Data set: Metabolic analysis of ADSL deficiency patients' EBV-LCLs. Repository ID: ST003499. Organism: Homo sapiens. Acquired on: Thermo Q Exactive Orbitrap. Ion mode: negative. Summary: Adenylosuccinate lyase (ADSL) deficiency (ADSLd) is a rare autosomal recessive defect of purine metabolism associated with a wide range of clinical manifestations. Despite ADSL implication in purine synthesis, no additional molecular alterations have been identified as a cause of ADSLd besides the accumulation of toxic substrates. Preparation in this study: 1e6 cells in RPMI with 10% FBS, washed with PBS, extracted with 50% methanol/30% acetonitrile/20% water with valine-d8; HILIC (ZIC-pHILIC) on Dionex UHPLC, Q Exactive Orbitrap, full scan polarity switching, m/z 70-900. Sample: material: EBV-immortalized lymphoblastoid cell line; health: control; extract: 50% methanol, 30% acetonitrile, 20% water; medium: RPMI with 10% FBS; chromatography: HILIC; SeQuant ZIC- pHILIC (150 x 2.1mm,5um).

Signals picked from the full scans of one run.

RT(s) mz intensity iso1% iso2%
244 226.083 8.3e4 - -
244 190.016 7.3e4 - -
244 254.882 7.0e4 - -
244 179.035 6.8e4 - -
246 128.031 6.6e5 - -
246 176.056 2.5e5 - -
246 128.024 1.5e5 - -
246 303.998 1.1e5 - -
246 129.041 1.1e5 - -
246 129.041 1.0e5 - -
246 430.085 6.8e4 - -
246 112.999 6.3e4 - -
247 279.060 8.7e5 - -
247 323.024 1.6e5 - -
247 219.164 1.0e5 - -
247 128.018 8.4e4 - -
248 128.022 3.0e5 - -
248 212.018 2.0e5 - -
248 339.123 1.1e5 - -
248 128.055 1.0e5 - -
248 363.017 1.0e5 - -
248 128.061 6.9e4 - -
250 155.010 1.3e5 - -
250 128.076 1.3e5 - -
250 366.167 7.2e4 - -
250 452.067 6.2e4 - -
251 140.986 6.6e5 - -
251 190.010 5.2e5 - -
251 129.019 3.6e5 - -
251 301.042 2.1e5 - -
251 103.015 8.3e4 - -
251 333.131 5.9e4 - -
252 255.982 2.7e5 - -
252 114.936 2.2e5 - -
252 128.043 2.2e5 - -
252 379.978 1.8e5 - -
252 295.974 1.8e5 - -
252 82.030 1.1e5 - -
252 201.113 7.8e4 - -
252 208.029 7.0e4 - -
